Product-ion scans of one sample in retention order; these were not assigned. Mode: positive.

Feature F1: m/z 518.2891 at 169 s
87.0430 42
89.0588 421
103.0380 50
133.0851 437
177.1113 208
221.1380 61
265.1642 37
459.2825 29
503.3063 999
504.3096 139

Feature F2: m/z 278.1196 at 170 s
117.0705 127
152.0638 125
161.0649 117
181.0599 123
183.0777 211
227.1017 144
249.0816 135
251.0811 111
275.7813 92
278.1192 999

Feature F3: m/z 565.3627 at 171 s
87.0431 40
89.0587 476
133.0850 503
177.1113 217
221.1378 76
265.1641 51
547.3331 999
548.3358 278
549.3384 61
565.3625 456

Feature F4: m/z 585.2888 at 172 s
188.1313 7
228.9644 7
255.8397 9
275.0821 8
285.1483 8
293.1395 18
323.1768 7
498.5165 7
548.2276 11
585.2891 999

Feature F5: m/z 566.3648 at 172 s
89.0586 321
133.0848 356
177.1110 167
221.1376 56
265.1638 39
547.3322 739
548.3356 188
549.3378 46
564.3586 999
566.3641 65

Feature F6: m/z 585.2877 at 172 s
213.1126 11
233.0729 8
242.1344 9
293.1445 10
341.1531 10
525.2850 59
526.2865 13
527.3066 14
583.2938 529
585.2891 999

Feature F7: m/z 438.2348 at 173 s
89.0595 234
133.0844 143
135.0168 149
145.0287 111
146.0337 149
265.0862 138
297.1502 108
348.1234 237
436.2202 999
438.2326 239

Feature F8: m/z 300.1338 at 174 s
168.0525 177
174.0735 87
189.0406 96
207.0512 77
218.0985 78
227.1044 96
249.1198 132
251.0790 78
298.1801 85
300.1338 999

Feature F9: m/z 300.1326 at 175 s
120.0461 124
138.0381 155
146.0352 151
161.0621 124
166.0889 151
205.0950 172
207.0527 158
218.0287 151
227.1079 124
300.1351 999

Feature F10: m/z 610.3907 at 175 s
87.0429 27
89.0587 259
133.0850 270
177.1109 124
221.1378 37
591.3582 493
592.3614 140
593.3646 28
608.3853 999
610.3905 69

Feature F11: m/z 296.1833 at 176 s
80.0535 164
89.0589 999
90.0625 83
102.0661 194
124.0806 236
133.0847 865
134.0891 57
146.0931 55
155.0985 198
177.1110 313

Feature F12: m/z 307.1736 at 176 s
89.0587 999
133.0848 611
144.0750 413
166.0888 169
177.1106 260
188.0979 146
193.0632 224
221.1389 228
261.1186 163
283.1746 108

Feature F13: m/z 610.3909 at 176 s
87.0431 31
89.0587 300
133.0848 328
177.1112 135
221.1377 48
591.3586 516
592.3614 151
593.3643 31
608.3855 999
610.3911 79

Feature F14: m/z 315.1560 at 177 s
89.0581 33
163.0271 33
196.0853 32
207.0531 61
233.0685 47
251.0806 58
271.1307 36
277.0959 52
293.1428 103
315.1572 999

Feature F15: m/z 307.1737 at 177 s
89.0588 999
133.0843 649
142.0655 98
144.0764 234
166.0891 220
177.1090 214
210.1120 98
221.1320 166
261.0998 125
263.1163 223

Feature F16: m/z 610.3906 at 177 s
87.0432 25
89.0586 265
133.0850 309
177.1114 130
221.1373 46
591.3588 500
592.3619 144
593.3642 30
608.3855 999
610.3908 71

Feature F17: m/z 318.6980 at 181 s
80.0534 147
89.0586 999
102.0666 237
124.0800 219
133.0848 859
146.0931 134
155.0983 240
177.1114 399
199.1259 64
221.1378 64

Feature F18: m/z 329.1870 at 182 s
89.0583 999
133.0846 666
144.0755 398
166.0901 272
177.1130 256
188.1011 230
210.1130 128
221.1373 134
283.1754 88
329.1829 115

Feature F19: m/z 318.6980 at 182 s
80.0534 143
89.0586 999
102.0668 285
111.0710 58
124.0793 173
133.0851 921
146.0940 105
155.0990 209
177.1113 405
221.1380 64

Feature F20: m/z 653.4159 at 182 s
87.0425 55
89.0586 527
133.0850 599
177.1112 241
221.1373 65
265.1637 40
635.3854 959
636.3890 277
637.3907 75
653.4148 999

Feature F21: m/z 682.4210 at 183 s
87.0427 189
89.0587 753
131.0692 109
133.0848 999
175.0957 104
177.1113 416
221.1379 139
679.4114 889
680.4141 455
682.4257 757

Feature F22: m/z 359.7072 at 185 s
89.0585 999
133.0850 652
144.0762 343
166.0899 319
177.1118 373
188.1035 323
210.1163 204
221.1383 113
340.7129 159
351.2011 370

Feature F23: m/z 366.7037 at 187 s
89.0574 975
103.0399 851
133.0873 894
166.0901 555
173.0772 882
177.1112 999
181.0635 333
188.1018 802
225.0921 568
251.0777 747

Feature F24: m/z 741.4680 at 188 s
87.0426 112
89.0587 823
131.0693 76
133.0849 961
175.0959 70
177.1111 290
221.1385 53
723.4366 564
724.4407 199
741.4667 999

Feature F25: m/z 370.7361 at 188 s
89.0587 999
102.0672 147
124.0796 119
133.0849 840
155.0986 308
177.1113 590
199.1249 254
221.1378 305
243.1506 97
362.2237 194

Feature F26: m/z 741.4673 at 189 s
87.0436 120
89.0584 646
131.0690 83
133.0850 792
177.1115 337
221.1410 61
723.4395 561
724.4427 176
725.4373 65
741.4681 999

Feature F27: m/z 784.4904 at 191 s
87.0420 25
89.0587 137
133.0847 160
134.0880 12
177.1112 75
221.1360 12
767.4638 129
768.4671 47
769.4708 20
784.4909 999

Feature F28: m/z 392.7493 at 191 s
89.0586 999
102.0669 168
124.0796 132
133.0850 965
155.0979 198
177.1108 556
199.1247 173
221.1368 216
243.1514 101
384.2368 190

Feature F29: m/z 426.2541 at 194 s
89.0586 999
133.0850 878
144.0765 291
166.0898 341
177.1119 410
188.1026 405
210.1162 273
406.7493 228
417.2391 492
417.7417 214

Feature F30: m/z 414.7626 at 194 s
89.0585 980
124.0800 118
133.0849 999
155.0991 274
177.1111 738
199.1252 259
221.1377 385
243.1516 167
265.1656 114
406.2481 193

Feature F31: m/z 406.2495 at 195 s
80.0538 141
87.0421 135
89.0584 999
124.0813 151
133.0849 812
155.0977 228
177.1108 569
199.1257 193
221.1387 193
261.1021 143

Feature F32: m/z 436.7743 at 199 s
87.0431 141
89.0584 999
103.0373 128
133.0850 743
155.0994 250
177.1118 544
199.1266 218
221.1396 298
243.1503 193
265.1622 139

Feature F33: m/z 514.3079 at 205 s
89.0582 894
133.0850 999
166.0894 188
177.1107 421
221.1369 234
494.3015 189
502.8093 218
503.3157 182
505.2963 276
505.7963 290

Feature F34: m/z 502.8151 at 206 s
87.0424 173
89.0581 953
133.0847 999
155.0977 181
177.1123 915
199.1246 219
221.1365 615
243.1519 262
265.1644 174
494.3037 132

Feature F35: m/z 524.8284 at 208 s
87.0424 146
89.0584 999
133.0849 979
177.1113 663
199.1249 234
221.1375 479
243.1506 161
265.1638 149
309.1909 130
516.3136 169

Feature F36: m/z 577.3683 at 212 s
89.0583 882
133.0847 999
177.1104 514
221.1367 311
560.3430 245
568.8563 706
569.3538 426
569.8577 189
571.3321 275
577.3711 964

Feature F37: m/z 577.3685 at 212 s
89.0586 835
133.0848 916
177.1110 694
221.1366 241
232.1303 196
568.8563 999
569.3555 379
571.3314 277
571.8423 217
577.3668 860

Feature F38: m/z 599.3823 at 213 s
89.0584 808
133.0847 999
177.1103 322
221.1387 123
295.6908 132
590.8702 635
591.3754 435
591.8799 116
593.3480 149
599.3827 442

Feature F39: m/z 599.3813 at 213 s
89.0584 925
133.0848 999
166.0893 158
177.1115 598
590.8672 766
591.3665 463
591.8702 139
593.3431 274
593.8451 147
599.3833 618

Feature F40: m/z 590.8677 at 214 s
89.0580 873
102.0696 104
124.0821 117
131.0707 102
133.0847 999
144.0768 126
177.1121 487
221.1384 245
265.1631 162
590.8683 180

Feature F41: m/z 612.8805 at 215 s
87.0424 117
89.0583 897
133.0845 999
177.1111 486
199.1227 299
210.1139 101
221.1380 310
243.1531 174
611.3264 140
612.8813 255

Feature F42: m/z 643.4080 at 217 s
87.0426 214
89.0588 900
133.0851 852
177.1098 503
221.1400 211
243.1507 160
634.8951 833
635.3948 463
637.3726 178
643.4095 999

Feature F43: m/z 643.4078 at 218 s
89.0591 591
133.0851 653
177.1114 323
221.1372 160
295.6876 128
634.8966 672
635.3997 474
635.8933 264
637.3709 120
643.4067 999

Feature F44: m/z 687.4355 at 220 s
87.0447 84
89.0581 281
133.0841 451
144.0771 66
177.1120 203
678.9160 456
679.4228 319
679.9352 145
681.4011 164
687.4346 999

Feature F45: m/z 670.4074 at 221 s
89.0583 999
133.0842 838
177.1104 395
221.1401 371
243.1458 334
309.1842 297
336.1181 482
659.3835 262
667.8969 305
668.3915 424

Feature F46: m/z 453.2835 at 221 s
80.0539 146
89.0583 298
102.0663 255
133.0844 999
144.0771 223
155.0992 283
177.1114 693
210.1171 152
221.1392 146
243.1470 124

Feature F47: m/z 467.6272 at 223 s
89.0579 823
102.0676 254
124.0798 797
133.0860 999
166.0851 251
175.0966 195
177.1106 856
194.1087 179
199.1242 294
221.1364 287

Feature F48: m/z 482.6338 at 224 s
89.0581 826
102.0664 190
124.0784 214
133.0849 999
146.0921 193
155.0994 233
166.0923 367
177.1110 963
221.1384 351
265.1646 190

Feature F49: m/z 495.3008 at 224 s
80.0529 213
87.0419 185
89.0584 999
102.0673 372
124.0799 351
133.0848 984
177.1110 400
188.1015 177
199.1220 224
221.1376 477

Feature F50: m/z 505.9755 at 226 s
89.0583 999
102.0646 127
124.0806 242
133.0844 860
146.0915 139
155.0976 257
168.1047 113
177.1121 926
199.1263 160
221.1408 135

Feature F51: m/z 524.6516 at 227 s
80.0530 203
87.0421 184
89.0592 758
124.0803 293
133.0836 999
155.0955 210
166.0915 238
177.1129 426
199.1259 228
221.1387 290

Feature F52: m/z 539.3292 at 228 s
87.0416 218
89.0592 932
117.0893 253
124.0803 244
133.0851 999
166.0931 225
177.1116 671
199.1246 247
221.1386 376
232.1299 242

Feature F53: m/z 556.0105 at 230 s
80.0526 229
89.0583 928
124.0799 224
133.0863 999
144.0769 153
155.0991 241
177.1117 709
199.1247 202
221.1377 532
232.1302 194

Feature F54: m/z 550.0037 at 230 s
89.0587 860
102.0675 245
133.0845 999
155.0961 254
177.1121 767
199.1261 155
221.1361 308
243.1534 207
547.3714 125
548.3649 152

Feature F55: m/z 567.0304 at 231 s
87.0450 129
89.0584 585
102.0664 164
133.0851 999
146.0940 223
155.0987 149
177.1120 406
221.1377 238
243.1514 149
561.3560 163

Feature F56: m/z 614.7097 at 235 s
87.0423 179
89.0578 726
124.0805 386
131.0691 152
133.0854 999
177.1105 783
199.1259 335
221.1342 167
243.1485 179
614.7011 251

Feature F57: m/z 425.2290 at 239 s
163.1071 68
324.2401 125
342.2501 83
353.2395 55
371.2572 155
378.6779 64
388.2551 92
406.2602 102
423.2486 71
425.2307 999

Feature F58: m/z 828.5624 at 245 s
351.2315 415
369.2406 377
387.2527 717
389.2675 213
405.2617 736
406.2664 257
407.2775 417
422.2898 657
427.2462 999
429.2587 314

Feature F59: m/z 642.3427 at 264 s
133.0840 179
161.1318 157
195.1349 154
210.1136 154
221.1510 179
427.2414 851
429.2554 999
430.2663 336
639.3024 188
640.4250 176

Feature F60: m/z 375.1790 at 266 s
144.0813 77
177.1297 115
199.9902 84
231.1669 75
237.1443 84
253.2289 78
298.1743 121
337.2577 67
373.2555 115
375.1783 999

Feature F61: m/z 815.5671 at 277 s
245.1515 48
353.2465 85
355.2632 999
356.2654 265
371.2585 317
372.2619 78
373.2731 563
374.2754 112
391.2827 44
815.5698 100

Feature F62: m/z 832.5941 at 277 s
355.2631 999
356.2660 213
371.2586 325
372.2632 91
373.2735 534
374.2768 102
424.3055 341
426.3207 345
429.2612 122
817.5824 150

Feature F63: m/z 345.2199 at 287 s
146.0585 226
170.0582 111
184.0746 121
185.0700 116
219.0767 105
284.2045 162
285.2001 457
310.1815 110
343.2069 423
345.2184 999

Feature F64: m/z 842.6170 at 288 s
155.0668 186
321.2582 147
339.2703 350
414.3020 768
415.3060 277
416.3022 161
430.2989 305
432.3072 488
448.3091 135
450.3212 999

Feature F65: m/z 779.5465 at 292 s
327.2672 116
353.2476 84
355.2613 322
371.2600 103
373.2746 257
374.2766 71
389.2676 999
390.2720 342
391.2816 617
392.2857 182

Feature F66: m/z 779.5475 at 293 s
213.1609 57
327.2672 109
353.2503 58
355.2601 208
371.2599 158
373.2744 185
389.2698 999
390.2732 203
391.2867 450
392.2844 82

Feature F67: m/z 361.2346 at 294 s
129.1020 62
166.0759 54
189.0947 65
193.1274 50
233.1283 108
292.1150 48
309.7057 44
332.6805 45
342.3121 44
361.2333 999

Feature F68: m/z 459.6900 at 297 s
278.0785 159
297.1267 293
320.0895 165
321.0988 172
336.1238 999
337.1285 247
385.2289 119
391.1479 223
409.1543 125
414.1650 118

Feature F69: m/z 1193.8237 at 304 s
155.0695 20
173.0807 11
391.2759 13
413.2665 999
414.2704 254
415.2760 38
431.2746 40
803.5441 286
804.5469 155
805.5538 42

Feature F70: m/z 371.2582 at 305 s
145.1008 502
147.1158 588
161.1306 298
199.1477 378
213.1629 273
309.2574 787
325.2524 999
353.2503 334
355.2619 529
371.2592 937

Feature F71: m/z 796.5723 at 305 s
309.2575 359
355.2635 437
371.2576 727
373.2737 624
389.2680 486
391.2842 999
406.2952 667
408.3097 383
411.2510 869
413.2661 364

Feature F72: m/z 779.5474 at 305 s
309.2574 488
325.2513 230
337.2514 139
355.2629 546
371.2581 452
372.2616 149
373.2733 681
389.2677 386
391.2840 999
392.2875 221

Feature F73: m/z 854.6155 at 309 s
371.2615 309
395.2946 710
406.2986 338
413.3049 999
414.3079 184
431.3133 564
432.3203 180
449.3259 483
466.3533 765
471.3072 819

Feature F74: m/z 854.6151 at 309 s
371.2577 345
395.2959 502
406.2944 329
413.3062 883
431.3158 500
449.3271 382
466.3520 999
467.3575 307
469.2922 316
471.3072 573

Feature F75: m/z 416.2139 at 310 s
119.0842 999
120.0886 136
133.0643 42
135.0788 152
136.0806 37
221.1515 41
391.1438 58
396.3010 64
409.1617 49
414.2750 42

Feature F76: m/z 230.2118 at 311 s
168.9612 57
184.2013 90
186.0973 63
202.2159 988
203.2121 76
212.2055 380
213.1463 63
216.0394 46
230.2128 999

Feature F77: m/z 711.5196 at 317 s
147.1170 44
195.1371 39
273.2201 64
319.2265 191
320.2309 39
339.2663 41
357.2782 999
358.2811 325
359.2850 61
375.2916 93

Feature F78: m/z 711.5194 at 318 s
195.1386 40
215.1790 31
275.1997 28
319.2260 209
339.2688 36
357.2789 999
358.2814 269
359.2826 46
375.2902 117
376.2925 44

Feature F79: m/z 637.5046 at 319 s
209.1893 202
227.2001 767
228.2007 124
245.2107 113
273.2230 247
301.2171 196
319.2271 999
320.2309 293
357.2789 965
358.2820 216

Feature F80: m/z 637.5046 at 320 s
149.1312 67
191.1788 77
209.1893 165
227.2004 654
228.2039 117
245.2103 84
319.2257 215
357.2781 999
358.2805 254
375.2871 135

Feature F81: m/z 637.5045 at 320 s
175.1467 54
191.1778 130
209.1894 135
215.1813 59
227.2003 519
245.2098 100
339.2697 58
357.2791 999
358.2812 265
375.2900 64

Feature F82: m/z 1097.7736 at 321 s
247.1714 25
321.2573 33
339.2687 40
357.2787 999
358.2820 248
359.2863 37
375.2924 68
785.5961 207
786.5939 95
787.5996 27

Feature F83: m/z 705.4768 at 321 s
215.1783 61
247.1687 50
337.2501 54
339.2678 59
355.2632 218
356.2660 59
357.2789 999
358.2826 271
373.2721 232
375.2863 64

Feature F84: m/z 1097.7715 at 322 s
215.1793 32
247.1701 30
321.2590 29
339.2687 58
357.2787 999
358.2821 271
359.2848 40
375.2894 75
785.5932 222
786.5980 110

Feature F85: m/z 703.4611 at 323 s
213.1619 59
319.2431 60
337.2518 344
338.2567 116
355.2630 999
356.2649 261
357.2774 492
358.2812 92
373.2739 968
374.2773 307

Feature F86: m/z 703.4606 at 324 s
159.1159 79
213.1627 84
337.2529 401
338.2576 102
355.2628 999
356.2676 333
357.2761 321
358.2822 92
373.2743 915
374.2770 219

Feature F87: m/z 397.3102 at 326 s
93.0675 128
145.1017 91
159.1172 120
173.1334 112
185.1313 93
213.1640 101
241.1957 123
255.2080 130
289.2188 98
397.3116 999

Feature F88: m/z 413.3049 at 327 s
119.0836 110
159.1158 193
171.1175 111
175.1471 352
201.1652 97
213.1649 100
215.1765 137
355.2592 90
397.3107 999
413.3075 800

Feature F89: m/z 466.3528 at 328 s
171.1170 76
395.2946 263
397.3105 674
398.3101 79
413.3036 999
414.3076 370
415.3187 372
416.3242 191
437.1883 95
466.3555 730

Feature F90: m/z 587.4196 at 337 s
89.0577 49
133.0850 52
177.1108 22
199.1688 999
200.1733 89
569.3887 195
570.3925 57
584.2755 52
585.2823 21
587.4197 161

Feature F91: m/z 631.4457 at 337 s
87.0454 11
89.0578 40
133.0837 56
177.1108 25
199.1688 999
200.1723 122
201.1756 16
613.4148 102
614.4168 25
631.4467 122

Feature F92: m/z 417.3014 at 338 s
106.0476 225
121.1005 88
145.0580 121
163.0726 142
237.2199 127
312.2529 465
399.2867 225
400.2859 93
415.2661 999
417.2979 82

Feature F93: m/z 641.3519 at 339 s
89.0555 62
103.0368 65
124.0779 60
133.0877 66
133.1005 62
199.1660 225
200.1711 100
561.3967 999
562.3980 314
639.3029 347

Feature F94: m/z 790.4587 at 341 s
89.0590 46
133.0853 26
177.1101 29
689.5200 52
690.5349 52
693.4021 48
693.4761 999
694.4763 433
695.4812 119
696.4830 27

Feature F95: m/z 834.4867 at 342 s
133.0849 44
459.2616 26
509.3312 30
733.5451 88
734.5510 46
737.5022 999
737.5901 26
738.5063 397
739.5096 141
740.5095 43

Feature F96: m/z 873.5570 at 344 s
89.0580 100
133.0859 128
177.1112 87
301.2822 60
759.5487 70
776.5751 749
777.5704 259
778.5720 66
781.5283 999
782.5369 204

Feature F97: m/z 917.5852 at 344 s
89.0602 175
133.0821 87
177.1104 123
309.1900 54
820.5281 56
820.6039 849
821.6042 415
822.6065 90
825.5565 999
826.5596 232

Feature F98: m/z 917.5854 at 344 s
89.0583 163
133.0846 216
177.1140 138
803.5642 69
820.6000 999
821.6087 320
822.5955 109
825.5536 840
826.5603 139
913.4048 77

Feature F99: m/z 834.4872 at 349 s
89.0591 86
133.0821 55
177.1108 46
459.2490 47
471.2560 41
733.5450 99
737.5054 999
738.5050 352
739.5139 108
740.5129 52

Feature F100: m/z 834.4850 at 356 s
133.0835 19
339.2294 21
732.5469 30
733.5562 56
734.5557 20
735.5622 24
737.5011 999
738.5056 378
739.5097 102
740.5029 22

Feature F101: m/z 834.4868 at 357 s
89.0591 19
133.0849 50
719.4858 23
732.5476 22
733.5439 78
734.5535 31
737.5021 999
738.5067 380
739.5110 94
759.5390 20

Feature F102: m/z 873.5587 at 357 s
89.0610 60
133.0839 170
177.1102 105
257.2462 51
759.5470 67
776.5724 991
777.5795 440
778.5772 108
781.5281 999
782.5292 231

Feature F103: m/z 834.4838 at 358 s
89.0584 29
171.1187 17
719.4897 19
732.5465 21
733.5524 78
734.5512 37
737.5020 999
738.5069 428
739.5060 88
817.4623 31

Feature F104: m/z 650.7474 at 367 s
85.0996 272
89.0581 999
121.0630 445
133.0851 840
177.1107 445
247.2061 496
291.2300 381
407.2044 189
645.4044 230
650.7454 466

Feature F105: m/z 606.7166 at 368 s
85.0999 230
89.0576 805
127.1461 201
133.0842 999
177.1112 589
221.1355 373
247.2018 190
291.2296 269
601.0428 180
606.7169 413

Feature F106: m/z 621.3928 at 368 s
85.0994 217
89.0581 860
121.0629 302
133.0843 999
177.1097 493
221.1371 285
247.2042 251
291.2292 208
616.0543 185
621.3948 400

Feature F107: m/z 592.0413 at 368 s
85.0998 384
87.0420 212
89.0579 928
121.0633 340
124.0798 212
133.0841 999
177.1098 545
221.1389 209
247.2050 278
291.2315 293

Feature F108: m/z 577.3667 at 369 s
85.0995 419
87.0425 231
89.0580 973
121.0630 259
127.1454 232
133.0838 999
177.1107 728
221.1363 312
291.2297 310
571.6909 246

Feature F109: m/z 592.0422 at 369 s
85.0998 259
87.0424 229
89.0583 990
121.0633 292
133.0844 999
177.1113 503
221.1358 253
247.2038 371
291.2308 258
592.0436 260

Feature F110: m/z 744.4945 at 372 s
89.0586 175
133.0851 186
177.1118 83
227.2000 999
228.2038 134
247.2039 76
291.2315 62
729.4995 62
735.9800 39
744.4946 293

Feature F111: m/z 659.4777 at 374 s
89.0590 72
133.0850 97
177.1116 41
227.2001 999
228.2034 137
641.4477 138
642.4514 45
656.4420 54
656.9445 40
659.4769 222

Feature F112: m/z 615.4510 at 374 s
89.0585 58
133.0847 72
177.1113 31
221.1376 16
227.1999 999
228.2035 139
597.4203 104
598.4239 35
612.4157 16
615.4501 111

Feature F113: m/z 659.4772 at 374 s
89.0586 69
133.0850 74
177.1105 34
227.2001 999
228.2038 150
229.2061 17
641.4479 89
642.4496 31
656.4451 22
659.4769 146

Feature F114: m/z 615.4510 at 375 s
89.0587 53
133.0851 72
177.1114 41
221.1376 17
227.2003 999
228.2035 144
597.4212 178
598.4238 59
612.4158 13
615.4514 191

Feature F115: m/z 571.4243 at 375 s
89.0588 50
133.0853 48
177.1114 19
227.2001 999
228.2035 152
229.2066 13
553.3957 143
554.3997 44
571.4247 88

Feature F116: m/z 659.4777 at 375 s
89.0585 71
133.0848 74
177.1119 36
227.2003 999
228.2036 141
229.2057 16
641.4472 96
642.4510 35
656.4446 17
659.4765 143

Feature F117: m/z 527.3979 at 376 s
89.0587 34
133.0848 36
177.1117 16
227.2000 999
228.2031 141
229.2057 11
509.3686 141
510.3689 38
527.3971 46

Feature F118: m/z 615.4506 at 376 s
89.0583 51
133.0853 54
177.1113 20
227.2001 999
228.2034 140
229.2068 18
597.4218 111
598.4229 35
615.4509 116

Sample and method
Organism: Homo sapiens
Mass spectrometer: maXis impact HD
Study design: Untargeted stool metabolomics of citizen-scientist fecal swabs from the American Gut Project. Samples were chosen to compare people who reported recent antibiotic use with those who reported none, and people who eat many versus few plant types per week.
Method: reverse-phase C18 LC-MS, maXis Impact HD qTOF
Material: stool (fecal swab)
Extract: 90% ethanol-water
Title: American Gut Phase 1 - Metabolomics
